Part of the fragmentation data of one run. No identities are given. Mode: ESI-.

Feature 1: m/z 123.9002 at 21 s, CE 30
**W (<10%)** 85.5786 95.7431
**VS (>70%)** 123.9002

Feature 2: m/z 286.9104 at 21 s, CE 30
**W (<10%)** 214.9131 170.9103 203.0308
**VS (>70%)** 232.9230

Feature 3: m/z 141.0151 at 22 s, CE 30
**VS (>70%)** 113.4646 74.2952 80.5202 80.3659 88.6733 88.8339 88.6957

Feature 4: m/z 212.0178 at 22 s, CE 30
**W (<10%)** 134.0262
**M (10-30%)** 92.0489 156.0110 136.0418
**S (30-70%)** 146.0956 140.9996
**VS (>70%)** 148.1113

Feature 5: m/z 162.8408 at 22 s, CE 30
**W (<10%)** 125.8980 127.8955 142.9770
**VS (>70%)** 162.8401

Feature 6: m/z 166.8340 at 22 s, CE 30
**W (<10%)** 124.0135 148.9714
**VS (>70%)** 166.8338

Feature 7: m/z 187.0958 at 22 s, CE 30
**W (<10%)** 97.0640 107.0483 123.0795 143.1059
**S (30-70%)** 187.0958
**VS (>70%)** 125.0953

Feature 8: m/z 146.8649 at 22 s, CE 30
**W (<10%)** 132.5971 75.9011 101.3919
**VS (>70%)** 146.8649

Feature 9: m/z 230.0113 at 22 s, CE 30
**W (<10%)** 79.9556 171.8876 108.0437
**S (30-70%)** 230.0113
**VS (>70%)** 150.0542

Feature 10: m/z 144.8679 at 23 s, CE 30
**W (<10%)** 83.0487
**VS (>70%)** 144.8677

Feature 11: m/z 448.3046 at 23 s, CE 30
**W (<10%)** 386.3046 112.0729 404.3168 112.0828
**M (10-30%)** 74.0230
**VS (>70%)** 448.3042

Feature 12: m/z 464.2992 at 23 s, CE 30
**W (<10%)** 402.2995 116.0715 400.2827 420.3104 116.0820
**M (10-30%)** 74.0230
**VS (>70%)** 464.2991

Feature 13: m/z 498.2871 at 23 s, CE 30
**W (<10%)** 498.4594 498.4248 498.0655 498.1121
**VS (>70%)** 498.2869

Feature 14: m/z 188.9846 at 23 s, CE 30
**W (<10%)** 79.9557 107.0484 80.9634
**S (30-70%)** 188.9846
**VS (>70%)** 109.0277

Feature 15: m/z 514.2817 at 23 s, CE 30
**W (<10%)** 128.5665
**VS (>70%)** 514.2816

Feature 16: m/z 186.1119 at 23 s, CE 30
**W (<10%)** 107.0487 142.1221 97.0642 168.1016 123.0799
**VS (>70%)** 186.1118 125.0953

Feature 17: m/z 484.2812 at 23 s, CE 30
**W (<10%)** 197.9887
**M (10-30%)** 74.0230
**VS (>70%)** 448.3044

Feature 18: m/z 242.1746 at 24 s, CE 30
**W (<10%)** 224.1628 162.0543 198.1844
**M (10-30%)** 181.1582
**S (30-70%)** 225.1481
**VS (>70%)** 242.1747

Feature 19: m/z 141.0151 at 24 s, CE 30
**S (30-70%)** 80.7282 78.7273 102.4179
**VS (>70%)** 141.0181

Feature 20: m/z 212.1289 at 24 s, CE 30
**W (<10%)** 212.1327 134.0263
**M (10-30%)** 136.0418 156.0106
**S (30-70%)** 146.0957 140.9996 92.0488
**VS (>70%)** 148.1113

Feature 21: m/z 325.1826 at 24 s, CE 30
**W (<10%)** 183.0106 184.0181 306.9182
**VS (>70%)** 325.1825

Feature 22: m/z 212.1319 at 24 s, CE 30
**W (<10%)** 134.0260
**M (10-30%)** 156.0107 136.0420
**S (30-70%)** 146.0956 140.9996 92.0488
**VS (>70%)** 148.1113

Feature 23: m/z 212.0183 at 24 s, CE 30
**M (10-30%)** 92.0488 136.0420 156.0104
**S (30-70%)** 146.0957 140.9995
**VS (>70%)** 148.1113

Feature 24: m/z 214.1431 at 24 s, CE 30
**W (<10%)** 150.1169
**M (10-30%)** 92.0488 197.1169 153.1264 158.0056 138.0376
**S (30-70%)** 146.0957 142.9953
**VS (>70%)** 148.1115 214.1423

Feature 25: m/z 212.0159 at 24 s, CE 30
**W (<10%)** 134.0262
**M (10-30%)** 136.0418 156.0106
**S (30-70%)** 146.0956 140.9997 92.0488
**VS (>70%)** 148.1113

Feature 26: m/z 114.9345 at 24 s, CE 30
**W (<10%)** 115.0280 115.0742
**VS (>70%)** 114.9345

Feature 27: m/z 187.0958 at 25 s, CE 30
**W (<10%)** 97.0641 126.0988 107.0485 143.1059 123.0796
**S (30-70%)** 187.0960
**VS (>70%)** 125.0954

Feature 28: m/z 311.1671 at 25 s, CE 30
**W (<10%)** 77.7904 109.3682 86.2083
**M (10-30%)** 274.8798 292.8900
**VS (>70%)** 311.1672

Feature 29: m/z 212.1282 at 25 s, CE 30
**W (<10%)** 134.0263
**M (10-30%)** 136.0417 156.0104
**S (30-70%)** 146.0956 140.9997 92.0488
**VS (>70%)** 148.1114

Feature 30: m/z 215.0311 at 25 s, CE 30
**W (<10%)** 92.0488 159.0105 71.0119 89.0224
**M (10-30%)** 198.1193 154.1302 197.1160 143.9984 93.0519
**S (30-70%)** 147.0992 154.9456 153.1265
**VS (>70%)** 149.1152

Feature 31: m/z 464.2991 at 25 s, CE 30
**M (10-30%)** 253.9842 249.0806 147.8099 143.8120
**VS (>70%)** 464.2972

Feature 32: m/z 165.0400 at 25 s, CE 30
**W (<10%)** 122.0340 150.0164 140.0447 94.0390 148.0461
**VS (>70%)** 165.0400

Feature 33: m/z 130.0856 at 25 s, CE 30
**W (<10%)** 115.9187 97.0556 80.1135 98.0198
**VS (>70%)** 130.0856

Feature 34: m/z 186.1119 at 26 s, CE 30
**W (<10%)** 154.9461 168.9607 88.9590
**VS (>70%)** 186.1113 125.0952

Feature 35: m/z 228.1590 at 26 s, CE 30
**W (<10%)** 210.1481 184.1702
**M (10-30%)** 211.1323 167.1427
**VS (>70%)** 228.1590

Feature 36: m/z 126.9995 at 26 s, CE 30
**VS (>70%)** 77.5688 109.2463 93.7577

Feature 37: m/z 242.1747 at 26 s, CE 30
**W (<10%)** 224.1639 198.1848
**M (10-30%)** 181.1581
**S (30-70%)** 225.1480
**VS (>70%)** 242.1746

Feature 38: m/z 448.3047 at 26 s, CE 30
**W (<10%)** 386.3035 112.0730
**M (10-30%)** 74.0230
**VS (>70%)** 448.3042

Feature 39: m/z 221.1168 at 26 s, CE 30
**W (<10%)** 175.1107
**M (10-30%)** 177.1268 149.0954
**VS (>70%)** 221.1167

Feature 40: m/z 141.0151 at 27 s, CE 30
**VS (>70%)** 125.9507 73.8823 118.1354 76.0346 117.8577 103.0128 84.0571 84.9176 141.0177 72.0746 117.9657 124.1601 87.0375 84.0504 117.8964

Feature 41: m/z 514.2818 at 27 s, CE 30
**W (<10%)** 128.5663
**VS (>70%)** 514.2816

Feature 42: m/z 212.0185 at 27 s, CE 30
**W (<10%)** 134.0262
**M (10-30%)** 136.0419 156.0106
**S (30-70%)** 146.0957 140.9998 92.0488
**VS (>70%)** 148.1113

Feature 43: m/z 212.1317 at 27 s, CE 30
**W (<10%)** 134.0264
**M (10-30%)** 156.0105 136.0422
**S (30-70%)** 146.0957 140.9997 92.0488
**VS (>70%)** 148.1113

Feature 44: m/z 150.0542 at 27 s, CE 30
**W (<10%)** 108.0435 130.0155
**M (10-30%)** 105.9532 114.9344
**S (30-70%)** 107.0358
**VS (>70%)** 150.0542

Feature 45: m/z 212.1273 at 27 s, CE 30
**W (<10%)** 134.0264
**M (10-30%)** 136.0419 156.0106
**S (30-70%)** 146.0957 140.9998 92.0488
**VS (>70%)** 148.1114

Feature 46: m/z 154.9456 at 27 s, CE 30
**W (<10%)** 111.0182 135.0036 140.9816 72.9912
**VS (>70%)** 154.9455

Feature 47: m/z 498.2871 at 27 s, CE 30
**W (<10%)** 124.5678
**VS (>70%)** 498.2870

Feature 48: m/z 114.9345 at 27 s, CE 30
**W (<10%)** 93.1174 111.8902 82.9615
**VS (>70%)** 114.9345

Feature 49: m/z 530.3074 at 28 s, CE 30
**W (<10%)** 452.2758 201.1898
**M (10-30%)** 74.0231 470.2860 530.3056
**VS (>70%)** 448.3044

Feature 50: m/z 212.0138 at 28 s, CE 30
**W (<10%)** 134.0266
**M (10-30%)** 92.0488 136.0419 156.0108
**S (30-70%)** 146.0956 140.9996
**VS (>70%)** 148.1113

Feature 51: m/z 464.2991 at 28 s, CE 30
**W (<10%)** 402.3020 116.0718
**M (10-30%)** 74.0230
**VS (>70%)** 464.2992

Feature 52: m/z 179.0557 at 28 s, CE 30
**W (<10%)** 158.9369 122.0340 96.9678 96.9745 140.0447
**M (10-30%)** 164.0323
**VS (>70%)** 179.0557

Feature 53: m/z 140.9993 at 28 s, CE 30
**VS (>70%)** 87.2220 136.4566 71.8969

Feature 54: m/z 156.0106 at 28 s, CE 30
**W (<10%)** 79.9793
**S (30-70%)** 92.0488
**VS (>70%)** 156.0106

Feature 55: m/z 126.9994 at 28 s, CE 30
**VS (>70%)** 125.0141

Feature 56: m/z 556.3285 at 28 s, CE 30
**W (<10%)** 139.0773 498.2885 139.0907
**VS (>70%)** 556.3285

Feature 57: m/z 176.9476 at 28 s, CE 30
**W (<10%)** 158.9370 94.9786
**M (10-30%)** 176.9473
**VS (>70%)** 156.9412

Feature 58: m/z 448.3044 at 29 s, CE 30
**W (<10%)** 404.3158 112.0735 112.0812 402.2995
**M (10-30%)** 74.0230
**VS (>70%)** 448.3044

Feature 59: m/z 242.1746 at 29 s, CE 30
**W (<10%)** 200.8965 73.9751 224.1634 167.9098
**M (10-30%)** 181.1583
**S (30-70%)** 225.1481
**VS (>70%)** 242.1746

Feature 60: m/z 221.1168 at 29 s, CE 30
**W (<10%)** 177.1269 150.9428
**M (10-30%)** 149.0953
**VS (>70%)** 221.1165

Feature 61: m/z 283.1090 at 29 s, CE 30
**W (<10%)** 118.1473 233.0566
**VS (>70%)** 283.1090

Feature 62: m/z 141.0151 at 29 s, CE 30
**VS (>70%)** 115.3182 90.6282 77.8278 125.8855 81.7576

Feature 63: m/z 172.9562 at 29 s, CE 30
**W (<10%)** 76.9683
**M (10-30%)** 172.9562
**VS (>70%)** 154.9456

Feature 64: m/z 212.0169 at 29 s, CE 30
**W (<10%)** 134.0264
**M (10-30%)** 136.0419 156.0107
**S (30-70%)** 146.0957 92.0488 140.9996
**VS (>70%)** 148.1113

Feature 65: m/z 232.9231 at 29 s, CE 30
**W (<10%)** 154.9453
**M (10-30%)** 172.9562
**VS (>70%)** 232.9232 214.9125

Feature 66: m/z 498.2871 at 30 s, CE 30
**VS (>70%)** 498.2871

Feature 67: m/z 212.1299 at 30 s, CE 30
**W (<10%)** 134.0261
**M (10-30%)** 92.0488 136.0418 156.0107
**S (30-70%)** 146.0957 140.9997
**VS (>70%)** 148.1113

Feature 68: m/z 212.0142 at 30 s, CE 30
**W (<10%)** 134.0262
**M (10-30%)** 136.0422 156.0107
**S (30-70%)** 146.0957 92.0489 140.9997
**VS (>70%)** 148.1113

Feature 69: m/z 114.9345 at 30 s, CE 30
**W (<10%)** 85.6372
**VS (>70%)** 114.9345

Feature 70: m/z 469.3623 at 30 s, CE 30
**W (<10%)** 203.0293 141.0152 409.2422 181.1591 104.0269
**M (10-30%)** 225.1476 391.2333
**VS (>70%)** 242.1745

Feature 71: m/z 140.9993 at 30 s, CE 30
**VS (>70%)** 82.0906 123.2147 125.7085 71.2230

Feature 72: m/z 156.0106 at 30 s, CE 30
**W (<10%)** 79.9795 78.9714 119.9472 119.9378 140.8565 76.0405
**S (30-70%)** 92.0488
**VS (>70%)** 156.0107

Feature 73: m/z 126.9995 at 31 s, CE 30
**VS (>70%)** 84.3615 85.1381

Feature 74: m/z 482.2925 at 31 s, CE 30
**W (<10%)** 120.5696
**VS (>70%)** 482.2923

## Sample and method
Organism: Homo sapiens
MS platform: Thermo Q Exactive Plus Orbitrap
This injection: method: CSH, negative mode; material: jejunum lumen supernatant; time: time point 19; factor: Time point 19
Title: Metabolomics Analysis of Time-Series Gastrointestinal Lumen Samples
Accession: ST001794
